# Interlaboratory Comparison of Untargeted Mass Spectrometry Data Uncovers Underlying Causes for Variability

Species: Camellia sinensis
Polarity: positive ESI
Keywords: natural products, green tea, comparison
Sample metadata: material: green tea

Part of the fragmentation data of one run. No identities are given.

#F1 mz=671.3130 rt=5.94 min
strong (>30%): 661.932 659.130 653.291 630.883 531.409 527.365 453.334 437.339 409.025 359.204 306.062 301.024 287.065 217.203 201.117 189.162 187.111 133.084

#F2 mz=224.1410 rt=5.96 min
strong (>30%): 165.055 121.065 93.071
medium (5-30%): 166.058 101.950 100.113 79.055
weak (<5%): 182.962 142.978 141.962 141.937 138.968 137.965 119.052 97.970 91.056 60.080 58.065

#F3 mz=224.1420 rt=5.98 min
strong (>30%): 165.055 93.070
medium (5-30%): 166.059 121.065 119.050 101.950 100.111 79.053
weak (<5%): 182.960 142.977 138.969 99.971 94.073 91.055 58.067

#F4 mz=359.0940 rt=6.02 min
strong (>30%): 344.055 344.041 328.060
medium (5-30%): 346.054 345.052 329.065 318.921 317.174 315.049 313.038 254.867 237.911 237.891 236.862 197.121
weak (<5%): 279.947 203.030 88.021

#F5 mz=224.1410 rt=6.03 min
strong (>30%): 165.055 93.070
medium (5-30%): 166.060 121.066 101.950 79.054
weak (<5%): 165.033 142.976 137.964 122.070 119.049 100.111 99.970 91.057 77.037 60.083 58.065

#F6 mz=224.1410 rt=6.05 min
strong (>30%): 165.055 121.065 93.069
medium (5-30%): 166.060 137.966 119.051 101.952 100.113 79.055
weak (<5%): 182.966 147.046 142.978 138.973 94.072 91.055 77.039 58.064

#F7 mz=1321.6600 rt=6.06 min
strong (>30%): 556.389 555.385 537.373 419.333 401.325 339.094 279.108 163.060 131.052
medium (5-30%): 731.407 627.403 585.391 479.354 438.347 437.340 407.327 211.149 147.065

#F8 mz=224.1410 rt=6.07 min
strong (>30%): 165.055 121.065 101.950 93.071
medium (5-30%): 166.058 119.051 100.113 91.053 79.054 58.065
weak (<5%): 178.123 175.145 167.063 139.970 137.963 99.970 60.080

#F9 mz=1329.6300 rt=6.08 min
strong (>30%): 728.440 727.433 625.161
medium (5-30%): 1312.580 1300.971 979.218 846.117 834.778 767.166 639.167 554.395 488.357 453.336 435.329 419.334 343.074 329.182 295.100

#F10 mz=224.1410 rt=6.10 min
strong (>30%): 165.055
medium (5-30%): 166.059 121.065 101.950 100.112 95.086 93.071 79.054
weak (<5%): 182.965 175.144 142.979 138.971 137.966 122.069 119.050 109.102 101.966 81.069

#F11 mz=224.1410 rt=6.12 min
strong (>30%): 165.055 93.070
medium (5-30%): 166.061 137.965 121.065 101.951 100.111 79.054
weak (<5%): 182.964 142.978 119.049 97.969 95.086 94.074 91.055 77.037 60.083 58.067

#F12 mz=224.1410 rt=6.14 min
strong (>30%): 165.055 121.066 93.070
medium (5-30%): 166.059 101.950 79.054
weak (<5%): 182.964 142.979 141.939 137.965 119.051 100.114 83.088 60.080

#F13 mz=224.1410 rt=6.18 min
strong (>30%): 165.055 93.070
medium (5-30%): 166.059 121.065 101.950 79.054
weak (<5%): 182.963 138.971 122.068 119.050 100.114 91.054 60.080 58.066

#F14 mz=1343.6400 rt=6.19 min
strong (>30%): 728.433 728.406 727.430 727.397 640.177 639.176
medium (5-30%): 1245.025 1213.564 1183.689 957.670 945.443 929.567 922.432 743.392 729.410 369.979 357.017 343.065

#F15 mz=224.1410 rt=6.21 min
strong (>30%): 165.055 93.070
medium (5-30%): 166.061 121.065 119.050 101.950 79.055
weak (<5%): 182.957 143.118 137.964 122.070 100.113 94.074 91.054 60.080

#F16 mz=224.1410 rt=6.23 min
strong (>30%): 165.056 121.065 93.070
medium (5-30%): 166.059 101.951 100.114 79.054
weak (<5%): 182.961 142.979 138.972 119.057 119.049 99.969 91.054 83.086 69.070 60.080 58.064

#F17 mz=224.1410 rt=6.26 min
strong (>30%): 165.056 93.071
medium (5-30%): 166.058 121.065 101.950 100.112 79.054
weak (<5%): 182.961 142.974 141.935 138.971 137.962 122.067 119.049 99.970 58.065

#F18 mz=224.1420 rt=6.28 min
strong (>30%): 165.055 121.066 93.070
medium (5-30%): 166.058 119.051 101.950 100.113 79.055
weak (<5%): 143.960 143.119 141.959 138.971 122.071 99.970 97.968 94.073 60.080 58.065

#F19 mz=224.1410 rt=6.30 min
strong (>30%): 165.055 121.066 93.070
medium (5-30%): 166.059 142.977 122.067 119.049 101.950 79.054 58.065
weak (<5%): 184.102 164.037 143.119 141.932 137.967 100.115 94.074

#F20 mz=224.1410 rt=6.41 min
strong (>30%): 165.056
medium (5-30%): 166.060 121.065 101.951 93.070 79.054
weak (<5%): 141.936 138.971 122.066 119.050 100.113 99.971 91.055 60.081

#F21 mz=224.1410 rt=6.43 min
strong (>30%): 165.055
medium (5-30%): 182.963 166.060 121.065 101.950 93.071 79.055
weak (<5%): 142.979 141.934 138.975 137.966 119.049 100.112 99.970 94.073 58.065

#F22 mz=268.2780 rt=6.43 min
strong (>30%): 251.203 229.093 209.106 119.050 95.089 81.069
medium (5-30%): 229.242 227.079 193.181 167.181 159.117 151.105 131.107 131.069 120.053 109.101 95.083 85.067

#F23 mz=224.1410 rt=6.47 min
strong (>30%): 165.056 121.066 101.950
medium (5-30%): 166.060 93.071 79.055
weak (<5%): 182.966 142.983 142.970 141.935 137.966 122.067 119.050 100.957 100.113 99.969 94.073 91.057

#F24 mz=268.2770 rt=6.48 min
strong (>30%): 253.213 229.106 139.077 119.050 109.100 95.088 83.088
medium (5-30%): 253.225 251.202 230.243 228.105 193.193 163.033 125.059 120.051 111.117 95.053 81.071

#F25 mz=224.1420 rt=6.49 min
strong (>30%): 165.055 121.065 93.070
medium (5-30%): 166.058 142.977 101.950 91.055 58.066
weak (<5%): 182.964 138.976 122.072 119.051 94.073 79.052 60.081

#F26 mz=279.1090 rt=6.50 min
strong (>30%): 201.046 197.924 195.929 156.894 154.904 81.071
medium (5-30%): 244.212 243.110 207.143 202.047 180.157 173.154 153.131 125.099 113.099 109.101 95.085 82.077

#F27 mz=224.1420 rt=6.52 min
strong (>30%): 165.055 93.071
medium (5-30%): 166.060 121.066 119.051 101.949 79.054
weak (<5%): 142.978 122.067 100.111 94.073 91.056 60.081 58.065

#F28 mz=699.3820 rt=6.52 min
strong (>30%): 699.356
weak (<5%): 699.435

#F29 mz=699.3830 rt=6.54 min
strong (>30%): 530.854

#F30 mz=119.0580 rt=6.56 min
strong (>30%): 91.055
medium (5-30%): 109.064 93.072
weak (<5%): 106.077 92.063 92.055 81.071 79.040 79.017 77.038 65.038 59.071 58.065

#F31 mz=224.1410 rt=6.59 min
strong (>30%): 165.056 93.070
medium (5-30%): 166.060 121.066 119.051 101.951 79.054
weak (<5%): 182.963 142.977 141.938 138.971 122.072 100.113 99.970 91.053 83.085 60.079

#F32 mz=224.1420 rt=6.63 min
strong (>30%): 165.056 121.065 93.071
medium (5-30%): 166.057 119.050 101.951 94.072 79.056 58.064
weak (<5%): 182.963 143.117 142.979 137.967 122.071 100.112 91.051 83.083 60.081

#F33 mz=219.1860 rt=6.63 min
strong (>30%): 178.124 163.040 136.930 119.050
medium (5-30%): 205.927 203.145 181.938 181.065 177.961 163.076 149.130 143.074 142.071 127.026 118.924 118.915 91.054 58.066

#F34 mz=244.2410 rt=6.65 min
strong (>30%): 227.201 124.087 62.060
medium (5-30%): 228.210 226.219 183.184 183.172 168.072 165.866 116.952 109.102 97.102 95.085 85.103 81.072 71.087 57.070
weak (<5%): 205.098

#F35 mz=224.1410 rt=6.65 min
strong (>30%): 165.055
medium (5-30%): 166.059 121.065 101.950 100.113 93.070 91.055 79.056
weak (<5%): 142.978 137.967 122.070 119.049 99.969 94.074 60.081 58.067

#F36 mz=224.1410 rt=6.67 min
strong (>30%): 165.055 121.065 93.071
medium (5-30%): 166.058 122.067 101.950 79.053
weak (<5%): 182.958 142.976 141.934 138.970 137.965 100.112 99.970 97.945 94.071 60.080 58.065

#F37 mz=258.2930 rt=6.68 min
strong (>30%): 136.932
medium (5-30%): 240.268 177.960
weak (<5%): 154.942 118.923 58.065

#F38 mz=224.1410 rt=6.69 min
strong (>30%): 165.055
medium (5-30%): 166.057 121.065 101.950 93.071 79.055
weak (<5%): 182.962 142.976 141.936 138.970 137.966 119.049 100.112 99.969 94.075 91.057 60.081 58.065

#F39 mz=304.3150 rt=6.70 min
strong (>30%): 212.239 91.054
medium (5-30%): 213.240 139.039 91.065 87.867

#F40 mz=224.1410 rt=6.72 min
strong (>30%): 165.055 121.066 93.070
medium (5-30%): 119.053 101.951 100.112 79.053
weak (<5%): 166.062 166.050 142.976 138.969 137.967 122.067 94.073 60.080 58.065

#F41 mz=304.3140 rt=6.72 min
strong (>30%): 212.237 91.055
medium (5-30%): 213.241 139.039
weak (<5%): 184.882 131.082

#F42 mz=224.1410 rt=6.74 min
strong (>30%): 165.055 93.071
medium (5-30%): 166.058 142.976 121.066 101.951 79.055
weak (<5%): 182.964 138.970 137.968 119.049 102.927 100.110 99.970 60.080 58.065

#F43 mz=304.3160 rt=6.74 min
strong (>30%): 213.242 212.238 91.054
medium (5-30%): 203.041 182.955 139.041 59.065 58.066
weak (<5%): 209.013

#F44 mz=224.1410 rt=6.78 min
strong (>30%): 165.054 93.070
medium (5-30%): 166.059 121.065 101.951 79.054
weak (<5%): 183.961 183.926 163.156 142.977 141.937 138.981 137.964 122.067 119.050 100.113 91.055 60.079

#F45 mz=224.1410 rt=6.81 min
strong (>30%): 165.055 93.070
medium (5-30%): 166.056 137.963 121.064 101.950 79.055
weak (<5%): 182.961 166.068 142.979 119.050 100.112 91.053

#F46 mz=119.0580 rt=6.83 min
strong (>30%): 91.055
medium (5-30%): 92.064 92.054 78.030 77.036 59.073 58.067
weak (<5%): 99.895 96.057 80.051 79.020 73.986 61.915 59.985 58.061 56.965

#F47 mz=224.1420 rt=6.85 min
strong (>30%): 165.055 93.070
medium (5-30%): 166.059 121.066 101.950
weak (<5%): 182.961 143.122 138.964 122.067 119.050 101.967 100.113 99.969 95.086 94.075 91.054 79.055 60.081

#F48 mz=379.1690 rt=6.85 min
strong (>30%): 339.157 334.152 333.150 279.159 237.873 131.082 116.072
medium (5-30%): 372.182 320.135 300.890 300.856 282.846 258.819 256.830 240.202 191.174 119.050 105.067

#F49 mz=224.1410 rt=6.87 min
strong (>30%): 165.055 121.065
medium (5-30%): 166.060 101.951 93.070 79.054
weak (<5%): 143.119 142.976 137.966 100.110 94.074 60.079 58.066

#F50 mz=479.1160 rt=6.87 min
strong (>30%): 338.278 337.273
medium (5-30%): 455.755 441.306 441.285 404.047 402.053 399.117 398.122 398.099 396.108 374.674 357.071 336.252 319.041 302.251 107.972 97.103

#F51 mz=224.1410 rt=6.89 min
strong (>30%): 165.055 121.065
medium (5-30%): 166.062 101.950 93.070 79.054
weak (<5%): 141.938 138.970 137.964 135.078 122.069 100.112 99.970 94.072 91.055 60.081 58.065

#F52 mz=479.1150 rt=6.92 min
strong (>30%): 458.090 442.309 441.300 441.266 397.124 396.110 355.095 337.042 263.161 157.126 110.071
medium (5-30%): 455.884 386.265 378.188 343.134 319.065 302.156 197.008

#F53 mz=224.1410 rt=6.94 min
strong (>30%): 165.055 93.070
medium (5-30%): 166.057 142.975 121.066 119.049 101.950 79.054
weak (<5%): 208.036 207.035 137.968 122.068 100.111 99.968 91.054 83.083 60.081 58.064

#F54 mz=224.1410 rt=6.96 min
strong (>30%): 165.055 93.070
medium (5-30%): 207.032 166.059 121.066 101.950 100.114 79.054
weak (<5%): 182.965 167.059 143.114 142.978 138.968 137.964 119.048 99.969 91.055 58.065

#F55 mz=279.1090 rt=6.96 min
strong (>30%): 197.928 195.928 177.927 156.892 81.067
medium (5-30%): 201.053 201.042 199.072 182.148 179.916 175.146 169.158 165.108 154.905 152.985 99.046 95.085 83.087

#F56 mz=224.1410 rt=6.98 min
strong (>30%): 165.056
medium (5-30%): 166.059 121.066 101.952 93.071 91.053
weak (<5%): 207.032 182.964 142.975 141.960 137.966 119.052 100.110 99.970 94.076 79.057 60.083 58.065

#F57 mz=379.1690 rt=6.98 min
strong (>30%): 119.050
medium (5-30%): 243.095 221.117
weak (<5%): 359.175 290.236 278.153 222.120 164.934 120.056 120.046 85.068

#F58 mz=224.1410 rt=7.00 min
strong (>30%): 165.056 121.065
medium (5-30%): 166.059 101.951 93.071 79.053
weak (<5%): 182.966 143.961 142.977 141.935 137.965 122.064 100.112 94.075 91.054 60.083 58.065

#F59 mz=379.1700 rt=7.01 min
strong (>30%): 339.153 221.120 214.990 119.052
medium (5-30%): 349.677 338.196 297.858 290.331 257.216 256.836 237.148 236.100 222.097 149.070 147.125 139.039 135.122 119.044

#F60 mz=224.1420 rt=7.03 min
strong (>30%): 165.056 93.070
medium (5-30%): 166.060 121.065 119.050 101.950 79.054
weak (<5%): 182.958 171.059 142.978 137.965 122.071 100.113 99.971 58.065

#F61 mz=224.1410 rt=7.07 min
strong (>30%): 165.055 93.070
medium (5-30%): 166.057 121.066 101.952 100.112 79.055
weak (<5%): 142.976 141.939 137.967 122.064 119.049 97.947 94.073 91.055 60.082 58.067

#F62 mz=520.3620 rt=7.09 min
strong (>30%): 184.074 104.107
medium (5-30%): 503.333 502.329 185.077
weak (<5%): 258.112 105.110 86.097

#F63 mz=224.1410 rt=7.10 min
strong (>30%): 165.055 93.070
medium (5-30%): 166.059 121.065 119.051 101.952 100.113 79.054 60.079 58.065
weak (<5%): 144.132 143.118 142.979 141.935 122.070 94.075

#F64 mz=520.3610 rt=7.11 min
strong (>30%): 184.074 104.107
medium (5-30%): 503.334 502.327 258.110 185.077
weak (<5%): 481.336 438.859 398.108 397.111 396.123 343.142 343.122 337.284 253.137 248.870 105.109

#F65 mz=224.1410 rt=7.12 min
strong (>30%): 165.055 121.064 93.071
medium (5-30%): 166.057 119.050 101.951 99.969 79.055
weak (<5%): 137.964 122.069 100.118 100.110 91.055

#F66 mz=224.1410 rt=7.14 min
strong (>30%): 165.055 121.066 93.070
medium (5-30%): 166.058 101.951 79.054 58.065
weak (<5%): 167.060 143.121 122.066 119.049 100.112 98.961 94.075 91.056 60.081

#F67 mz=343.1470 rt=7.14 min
strong (>30%): 240.233
medium (5-30%): 313.668 303.019 297.296 283.255 267.129 267.067 241.241 222.974 211.212
weak (<5%): 327.226 312.678 305.176 298.069 286.121 241.119 134.107 88.072

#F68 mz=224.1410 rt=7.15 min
strong (>30%): 165.056 121.065 93.070
medium (5-30%): 166.059 138.972 119.050 101.950 79.055
weak (<5%): 143.957 143.121 141.936 122.070 100.111 91.054 81.068 60.081 58.064

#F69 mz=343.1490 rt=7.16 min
strong (>30%): 283.265 240.231 88.074
medium (5-30%): 325.148 309.213 302.071 297.299 267.105 241.238 222.976 211.213 211.198 106.085
weak (<5%): 257.093 245.835 240.987 178.043 136.110

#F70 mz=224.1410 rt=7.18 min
strong (>30%): 165.055
medium (5-30%): 166.060 121.065 101.951 93.069 79.054
weak (<5%): 142.976 137.961 122.069 119.051 101.966 100.112 99.969 94.071 91.054 60.081 58.066

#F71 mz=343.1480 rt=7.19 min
strong (>30%): 283.261 240.232 211.207 88.076
medium (5-30%): 327.155 325.218 287.251 272.030 260.900 254.245 241.238 228.184 222.979 202.220 126.901 106.084 95.086 91.053

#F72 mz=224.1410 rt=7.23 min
strong (>30%): 165.055
medium (5-30%): 166.058 121.065 101.951 93.070 79.054
weak (<5%): 182.959 141.931 138.975 122.068 119.050 99.971 91.054 60.081 58.065

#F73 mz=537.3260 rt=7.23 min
strong (>30%): 522.456 495.268 473.068 459.139 457.128 457.098 457.072 457.057 456.069 455.059 427.344 399.174 343.135 313.263 239.239 158.092 127.039 119.045

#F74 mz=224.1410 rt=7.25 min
strong (>30%): 165.055 121.066
medium (5-30%): 166.059 122.068 119.050 101.950 93.071 91.055 79.055 60.081
weak (<5%): 138.971 137.963 100.115 98.958 94.073 58.065
